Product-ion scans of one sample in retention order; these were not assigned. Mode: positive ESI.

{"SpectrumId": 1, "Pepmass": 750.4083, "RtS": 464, "mz": [750.4071,713.3809,712.3864,711.3846,710.3842,709.3814,694.3560,693.3395,685.4321,240.9498,226.9384,209.0600,198.9569,137.0356,123.0184,116.1181,90.9508,88.0850], "relInt": [4,4,23,59,53,100,3,4,6,3,2,2,16,2,3,2,2,10]}

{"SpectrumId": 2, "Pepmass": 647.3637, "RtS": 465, "mz": [647.3646,645.5527,645.4970,645.4504,645.3457,644.6067,495.2620,441.2856,347.1664,329.1608,240.9530,226.9363,175.0186,172.9601,158.9450,147.0969,132.9648,123.0183], "relInt": [100,1,2,2,1,1,1,2,2,1,1,1,1,1,2,1,2,1]}

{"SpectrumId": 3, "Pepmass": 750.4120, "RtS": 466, "mz": [747.5181,713.3891,712.3863,711.3813,710.3868,709.3832,693.3557,686.4454,685.4403,631.4199,437.1933,226.9345,216.9696,216.9064,198.9581,195.0814,181.0644,88.0851], "relInt": [2,2,24,53,53,100,3,2,7,2,3,2,2,2,12,2,2,6]}

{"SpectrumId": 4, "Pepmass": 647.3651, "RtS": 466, "mz": [647.3630,645.5294,645.4880,645.4225,645.3170,644.5272,644.3458,608.4167,585.5203,479.2714,441.2835,373.1306,347.1740,291.1028,200.9353,172.9664,158.9424,132.9630], "relInt": [100,1,2,1,1,1,1,1,1,1,2,1,1,2,1,1,1,1]}

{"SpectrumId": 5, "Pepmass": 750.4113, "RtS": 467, "mz": [750.4153,713.3951,712.3837,712.3284,711.3840,710.3867,709.3813,693.3479,686.4464,685.4346,475.2423,255.1098,226.9352,216.9706,198.9569,158.9428,90.9490,88.0846], "relInt": [2,5,23,2,58,45,100,4,2,7,2,2,7,2,11,4,2,8]}

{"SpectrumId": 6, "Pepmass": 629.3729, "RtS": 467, "mz": [629.3722,627.5367,626.5101,626.2943,514.2593,474.3066,324.1765,320.8509,265.0875,243.9273,240.9655,226.9331,224.9550,214.9516,211.0791,158.9449,134.9791], "relInt": [100,24,7,7,7,6,6,8,6,6,6,11,6,6,6,23,6]}

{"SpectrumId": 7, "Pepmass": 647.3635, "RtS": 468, "mz": [647.3631,645.5066,609.4188,608.4263,441.2838,369.1842,348.1650,347.1710,292.1090,226.9360,200.9391,181.0621,176.9939,172.9602,158.9437,147.0958], "relInt": [100,6,4,11,7,2,4,8,2,8,3,3,3,3,4,4]}

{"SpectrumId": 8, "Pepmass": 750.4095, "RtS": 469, "mz": [750.4061,714.3953,713.3841,712.3845,711.4696,711.3813,710.3851,709.3824,693.3531,686.4387,685.4381,475.2390,309.1241,240.9530,226.9359,198.9565,90.9509,88.0856], "relInt": [2,1,6,24,1,67,57,100,3,1,3,1,1,2,3,15,2,4]}

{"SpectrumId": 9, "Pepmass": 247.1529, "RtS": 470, "mz": [189.0986,165.0948,149.0692,148.0660,125.0676,124.0640,107.0361,83.0322], "relInt": [2,13,3,17,6,100,7,7]}

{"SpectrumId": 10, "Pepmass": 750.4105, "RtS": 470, "mz": [750.4056,747.4039,713.3884,712.3851,711.3816,710.3878,709.3827,695.3598,693.3474,685.4435,653.3223,497.2194,240.9516,226.9349,216.9702,198.9563,134.9786,88.0845], "relInt": [2,1,3,22,62,50,100,2,3,2,1,1,2,2,1,9,1,3]}

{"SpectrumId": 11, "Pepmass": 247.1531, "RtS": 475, "mz": [165.0936,149.0668,148.0657,125.0658,124.0637,107.0355,83.0325], "relInt": [10,2,29,3,100,9,7]}

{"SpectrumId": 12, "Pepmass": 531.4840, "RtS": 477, "mz": [531.4816,529.4326,529.3641,529.3075,226.9325,158.9443,90.9510], "relInt": [100,3,6,3,4,9,9]}

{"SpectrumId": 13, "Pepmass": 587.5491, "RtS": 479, "mz": [587.5472,585.5202,585.4479,558.0176,521.2545,520.2664,519.2563,498.2825,497.2817,240.9538,209.0596,203.0104,200.9326,184.8713,176.9930,158.9453,132.9641,90.9502], "relInt": [100,4,22,3,3,11,38,2,2,3,2,3,2,2,4,4,3,5]}

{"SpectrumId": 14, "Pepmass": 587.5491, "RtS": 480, "mz": [587.5471,585.5175,585.4495,521.2647,520.2637,519.2603,497.2763,237.0971,209.0602,193.0669,184.8660,172.9616], "relInt": [100,6,18,5,14,41,3,3,2,2,2,2]}

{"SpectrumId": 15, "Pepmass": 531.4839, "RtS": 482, "mz": [531.4840,529.4521,529.4102,529.3229,529.2645,227.9396,226.9349,177.0722,158.9433,132.9659,90.9500], "relInt": [100,13,12,6,9,5,7,6,18,12,11]}

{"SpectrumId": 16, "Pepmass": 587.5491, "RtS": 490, "mz": [587.5479,585.5222,585.4459,585.3217,529.3802,521.2604,520.2614,519.2570,363.1715,337.1530,216.9033,184.8736,172.9626,158.9459,132.9646], "relInt": [100,7,48,5,6,4,20,49,3,3,3,3,5,8,3]}

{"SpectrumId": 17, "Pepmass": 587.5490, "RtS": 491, "mz": [587.5478,585.5222,585.4498,585.2576,521.2650,520.2621,519.2569,212.9903,209.9287,181.0650,175.0169,158.9449,104.9648], "relInt": [100,4,45,3,3,23,47,2,3,3,2,6,2]}

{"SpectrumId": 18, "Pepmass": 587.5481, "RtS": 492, "mz": [587.5468,585.5320,585.4463,585.3624,529.3885,520.2648,519.2576,367.1708,271.1099,231.0498,172.9612,158.9436,123.0195,90.9492], "relInt": [100,3,44,3,3,13,44,2,2,3,4,5,3,3]}

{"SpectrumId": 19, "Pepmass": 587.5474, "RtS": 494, "mz": [587.5463,585.4515,521.2807,520.2590,519.2571,497.2762,371.1536,329.2361,179.0873,158.9420,132.9651,90.9508], "relInt": [100,5,4,14,60,4,3,3,4,4,3,8]}

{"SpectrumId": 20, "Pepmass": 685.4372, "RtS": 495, "mz": [685.4363], "relInt": [100]}

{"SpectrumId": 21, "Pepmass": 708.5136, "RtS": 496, "mz": [705.3957,665.4643,664.4590,663.4564,609.4012,608.3950,607.3900,553.3338,552.3298,551.3272,497.2671,496.2658,495.2621,440.2003,439.1961,226.9355,200.9344,158.9447], "relInt": [3,6,31,53,6,34,91,10,40,100,5,26,94,6,17,5,4,6]}

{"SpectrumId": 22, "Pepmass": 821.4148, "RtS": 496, "mz": [754.4739,753.4661,726.4744,704.4525,688.4418,687.4450,686.4414,685.4370,685.3375,240.9534,226.9410,198.9570,165.0918,158.9425,158.1716], "relInt": [3,4,1,1,3,14,59,100,1,2,3,1,2,2,2]}

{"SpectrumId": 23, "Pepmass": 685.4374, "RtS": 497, "mz": [685.4376], "relInt": [100]}

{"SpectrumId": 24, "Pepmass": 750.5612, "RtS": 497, "mz": [709.3792,703.4534,687.4409,686.4405,685.4368,551.3235,240.9532,226.9341,216.9701,198.9569,193.0652,172.9591,158.9433,104.9667,89.0882,88.0853], "relInt": [3,3,6,27,86,3,2,3,3,14,2,2,4,1,6,100]}

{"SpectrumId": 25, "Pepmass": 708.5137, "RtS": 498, "mz": [706.3753,665.4611,664.4583,663.4550,609.4014,608.3935,607.3904,554.3358,553.3259,552.3309,551.3275,497.2682,496.2670,495.2633,440.1994,439.1989,383.1385,158.9446], "relInt": [2,5,31,52,8,39,86,3,9,37,100,9,41,87,5,19,3,3]}

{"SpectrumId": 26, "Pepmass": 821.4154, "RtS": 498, "mz": [754.4766,753.4695,726.4686,704.4614,703.4557,688.4398,687.4447,686.4409,685.4373,226.9367,158.9458,158.1682], "relInt": [1,2,1,1,2,3,12,51,100,2,1,2]}

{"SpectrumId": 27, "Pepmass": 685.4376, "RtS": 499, "mz": [685.4372], "relInt": [100]}

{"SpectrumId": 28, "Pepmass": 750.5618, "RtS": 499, "mz": [747.4575,709.3842,703.4563,687.4467,686.4399,685.4378,240.9531,226.9340,216.9690,198.9562,172.9577,158.9428,132.9662,89.0886,88.0851,86.0686], "relInt": [1,2,2,4,30,94,2,3,2,8,2,2,1,8,100,2]}

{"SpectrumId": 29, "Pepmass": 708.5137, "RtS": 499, "mz": [705.3738,665.4589,664.4561,663.4558,609.3937,608.3927,607.3915,553.3307,552.3294,551.3265,497.2613,496.2655,495.2634,440.2022,439.1975,383.1289,226.9354,200.9346], "relInt": [3,4,29,57,10,41,87,10,37,100,4,29,88,4,19,4,3,2]}

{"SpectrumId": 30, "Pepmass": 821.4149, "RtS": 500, "mz": [753.4661,704.4456,688.4481,687.4437,686.4401,685.4372,226.9374,198.9601,158.9445,158.1675], "relInt": [2,1,3,12,61,100,1,1,2,1]}

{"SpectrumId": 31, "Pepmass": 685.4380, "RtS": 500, "mz": [685.4376], "relInt": [100]}

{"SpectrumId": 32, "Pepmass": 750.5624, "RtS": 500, "mz": [711.3861,709.3835,687.4442,686.4421,685.4384,551.3199,497.2224,226.9363,198.9567,90.9494,89.0889,88.0852,86.0701,64.9479], "relInt": [1,1,7,32,100,1,2,6,6,1,4,97,1,1]}

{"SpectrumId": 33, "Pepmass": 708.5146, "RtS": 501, "mz": [665.4609,664.4598,663.4547,610.4017,609.3972,608.3934,607.3907,553.3362,552.3311,551.3274,497.2708,496.2635,495.2632,440.2028,439.2006,383.1334,240.9512,226.9356], "relInt": [7,29,57,2,8,37,81,8,41,100,6,33,95,5,18,3,2,2]}

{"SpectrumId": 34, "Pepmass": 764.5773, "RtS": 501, "mz": [685.4345,607.3844,240.9529,226.9364,104.0815,103.1064,102.1023,102.0488,101.0450], "relInt": [5,1,1,1,1,10,100,1,21]}

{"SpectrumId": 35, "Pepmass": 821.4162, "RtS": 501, "mz": [754.4684,703.4518,688.4521,687.4441,686.4408,685.4377,226.9361,158.1689], "relInt": [1,1,2,12,58,100,2,1]}

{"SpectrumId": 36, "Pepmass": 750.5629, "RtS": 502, "mz": [709.3914,703.4530,687.4427,686.4414,685.4394,685.3630,607.3837,305.1243,226.9352,198.9582,158.9453,90.9485,89.0887,88.0851,83.0326], "relInt": [2,2,10,32,100,1,1,1,2,5,1,2,8,100,1]}

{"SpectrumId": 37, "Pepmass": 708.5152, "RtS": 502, "mz": [705.3886,665.4597,664.4581,663.4557,609.3991,608.3947,607.3915,553.3347,552.3309,551.3285,497.2687,496.2676,495.2638,440.1982,439.1993,363.1658,226.9373,158.9422], "relInt": [2,6,32,63,9,38,75,5,40,100,6,30,90,4,18,2,5,3]}

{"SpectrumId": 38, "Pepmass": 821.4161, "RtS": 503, "mz": [753.4703,703.4463,688.4477,687.4437,686.4418,685.4378,226.9372,162.9772,158.1696], "relInt": [2,1,2,11,50,100,1,1,1]}

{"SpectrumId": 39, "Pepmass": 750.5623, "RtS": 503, "mz": [709.3755,703.4454,687.4435,686.4397,685.4381,607.3904,226.9362,198.9584,176.9942,89.0887,88.0850], "relInt": [1,1,7,30,98,1,2,5,1,9,100]}

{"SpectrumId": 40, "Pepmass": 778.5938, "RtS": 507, "mz": [663.4484,551.3245,226.9343,118.0994,117.1223,116.1194,105.0435,74.0673], "relInt": [2,2,1,11,12,100,2,2]}

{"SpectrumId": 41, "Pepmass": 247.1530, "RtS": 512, "mz": [189.0949,166.0992,165.0930,149.0684,148.0665,125.0658,124.0636,107.0362,83.0330], "relInt": [3,2,13,2,25,6,100,8,5]}

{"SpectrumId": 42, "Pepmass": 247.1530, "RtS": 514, "mz": [165.0924,148.0658,125.0672,124.0643,107.0350,83.0326], "relInt": [10,32,4,100,9,3]}

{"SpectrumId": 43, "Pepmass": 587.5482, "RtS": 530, "mz": [587.5491,585.5334,585.4481,585.3196,584.4771,521.2707,520.2603,519.2584,498.2826,497.2773,176.9926,175.0165,104.9661,90.9503], "relInt": [100,20,4,3,3,9,19,61,3,4,3,4,3,3]}

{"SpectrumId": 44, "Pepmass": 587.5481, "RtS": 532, "mz": [587.5463,585.5311,585.4682,585.3111,584.4688,521.2639,520.2601,519.2591,453.2051,233.0272,189.0351,172.9621,104.9672,90.9501], "relInt": [100,24,7,3,3,3,11,54,3,3,3,8,3,3]}

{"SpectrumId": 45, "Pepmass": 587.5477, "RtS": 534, "mz": [587.5461,585.5323,585.3985,521.2542,520.2655,519.2601,437.1883,383.2003,313.9359,240.9486,237.0944,235.1175,214.9518,193.0641,172.9591,160.9967,158.9432,90.9484], "relInt": [100,16,4,4,20,51,3,3,3,3,3,3,3,4,3,3,6,6]}

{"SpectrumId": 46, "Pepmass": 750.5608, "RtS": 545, "mz": [747.5674,711.3907,709.3880,701.4020,686.4487,685.4423,615.5845,475.2461,423.1827,240.9532,226.9356,216.9668,198.9564,172.9583,158.9434,132.9642,90.9511,88.0846], "relInt": [7,9,11,7,12,29,7,12,8,14,31,19,100,10,32,10,10,78]}

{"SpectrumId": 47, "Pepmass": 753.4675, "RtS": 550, "mz": [753.4675,751.5239,751.4509,709.3855,685.4364,497.2227,475.2443,423.1788,301.2025,240.9504,226.9389,216.9694,200.9328,198.9569,176.9734,172.9617,158.9435,88.0852], "relInt": [100,7,19,6,10,9,10,6,6,7,15,15,6,83,6,6,10,34]}

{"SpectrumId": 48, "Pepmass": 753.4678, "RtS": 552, "mz": [753.4692,751.4501,711.3912,709.3795,686.4357,685.4378,497.2230,475.2397,301.1988,287.1840,226.9364,216.9692,200.9367,198.9574,184.8697,176.9760,172.9615,88.0850], "relInt": [100,32,3,4,3,9,12,7,3,3,7,14,9,99,3,6,6,10]}

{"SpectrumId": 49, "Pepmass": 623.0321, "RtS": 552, "mz": [623.0316,558.0161,540.0038,477.9856,475.9883,455.9821,415.9684,413.9681,393.9643,353.9509,351.9569,331.9419,309.9391,289.9328,226.9381,214.9502,200.9361,158.9430], "relInt": [92,35,100,42,27,16,18,19,26,7,8,16,6,11,9,7,13,8]}

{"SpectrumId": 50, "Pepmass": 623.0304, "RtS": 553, "mz": [623.0317,558.0147,541.0025,540.0039,477.9855,475.9874,457.9804,455.9819,415.9685,413.9727,393.9661,373.9565,352.9362,351.9504,331.9450,289.9327,269.9276,200.9353], "relInt": [86,32,7,100,37,24,7,22,17,15,19,7,5,8,9,8,5,14]}

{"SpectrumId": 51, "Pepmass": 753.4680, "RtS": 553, "mz": [753.4670,751.4491,750.4193,709.3878,497.2236,475.2365,437.1900,423.1858,401.2057,301.1962,226.9375,216.9676,200.9346,199.9626,198.9572,176.9706,158.9424,88.0850], "relInt": [100,20,3,2,8,6,3,3,2,3,9,17,3,4,85,4,4,9]}

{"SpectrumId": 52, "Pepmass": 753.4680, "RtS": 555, "mz": [753.4661,751.4507,651.3873,497.2174,475.2412,423.1787,350.9361,301.2010,243.9291,240.9550,226.9350,216.9683,214.9489,200.9352,199.9625,198.9575,176.9729,158.9454], "relInt": [92,15,3,7,6,3,3,4,3,8,7,19,5,7,3,100,5,4]}

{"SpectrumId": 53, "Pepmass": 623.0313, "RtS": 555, "mz": [623.0319,558.0150,540.9999,540.0037,477.9854,475.9911,455.9816,415.9667,413.9738,393.9633,353.9446,351.9491,331.9452,289.9329,287.9356,226.9338,214.9516,200.9353], "relInt": [100,35,10,99,34,24,22,13,11,24,6,10,7,9,7,6,7,19]}

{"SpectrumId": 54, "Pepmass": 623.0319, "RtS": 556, "mz": [623.0306,558.0157,541.0061,540.0031,477.9835,475.9909,457.9775,455.9816,415.9655,413.9702,393.9646,351.9515,331.9437,329.9486,291.9286,289.9313,287.9366,200.9355], "relInt": [80,35,9,100,39,16,7,19,14,15,19,9,12,6,6,8,6,9]}

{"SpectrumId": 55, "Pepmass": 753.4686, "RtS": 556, "mz": [753.4662,751.4521,680.4320,497.2203,475.2365,423.1739,420.8819,352.8896,240.9505,226.9353,216.9683,216.9068,214.9515,200.9355,198.9572,176.9735,172.9600,158.9447], "relInt": [100,15,3,9,10,3,3,3,5,16,10,8,5,7,84,5,4,5]}

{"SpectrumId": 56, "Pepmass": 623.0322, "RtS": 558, "mz": [623.0314,558.0142,541.0070,540.0040,477.9854,475.9897,457.9793,455.9828,415.9651,413.9697,393.9638,351.9519,331.9430,289.9315,287.9357,226.9373,216.9079,214.9515], "relInt": [85,30,9,100,39,24,6,20,13,13,19,9,13,7,6,7,7,6]}

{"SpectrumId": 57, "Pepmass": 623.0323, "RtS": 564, "mz": [623.0314,558.0151,541.0076,540.0042,477.9850,475.9902,457.9791,455.9835,415.9664,413.9713,393.9633,373.9570,353.9476,351.9525,331.9457,329.9484,289.9329,287.9356], "relInt": [85,34,9,100,37,22,7,19,15,14,24,5,5,10,13,5,8,5]}

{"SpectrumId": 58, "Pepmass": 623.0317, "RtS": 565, "mz": [623.0309,558.0147,541.0056,540.0043,477.9864,475.9898,457.9796,455.9826,415.9661,413.9710,395.9583,393.9642,351.9517,331.9445,291.9266,289.9331,287.9365,269.9240], "relInt": [87,31,8,100,38,23,7,20,14,17,5,26,10,13,5,8,5,6]}

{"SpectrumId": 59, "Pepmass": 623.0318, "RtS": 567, "mz": [623.0321,558.0153,541.0066,540.0035,477.9858,475.9900,457.9792,455.9833,415.9669,413.9710,393.9642,351.9523,331.9448,291.9277,290.9157,289.9318,269.9241,125.9685], "relInt": [86,35,9,100,39,24,7,21,17,16,24,10,15,6,5,8,5,5]}

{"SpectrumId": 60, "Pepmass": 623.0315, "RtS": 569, "mz": [623.0319,558.0151,541.0057,540.0040,477.9850,475.9901,457.9782,455.9835,415.9661,413.9708,393.9631,373.9559,351.9513,331.9444,329.9479,289.9311,287.9359,269.9249], "relInt": [91,33,9,100,36,20,6,20,13,14,24,5,9,12,6,6,6,4]}

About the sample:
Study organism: Skin microbe isolates
Instrument: impact HD
Preparation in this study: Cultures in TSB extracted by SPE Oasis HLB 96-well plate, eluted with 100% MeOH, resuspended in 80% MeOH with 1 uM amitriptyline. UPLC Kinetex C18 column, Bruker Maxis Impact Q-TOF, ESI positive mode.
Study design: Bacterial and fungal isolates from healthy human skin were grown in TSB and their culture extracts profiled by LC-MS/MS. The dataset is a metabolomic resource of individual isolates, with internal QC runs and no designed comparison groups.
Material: culture extract of skin isolate
Medium: TSB
Setting: human skin isolate
Extract: SPE HLB, 100% MeOH elution
Title: Human Skin Microbiome Isolates
Keywords: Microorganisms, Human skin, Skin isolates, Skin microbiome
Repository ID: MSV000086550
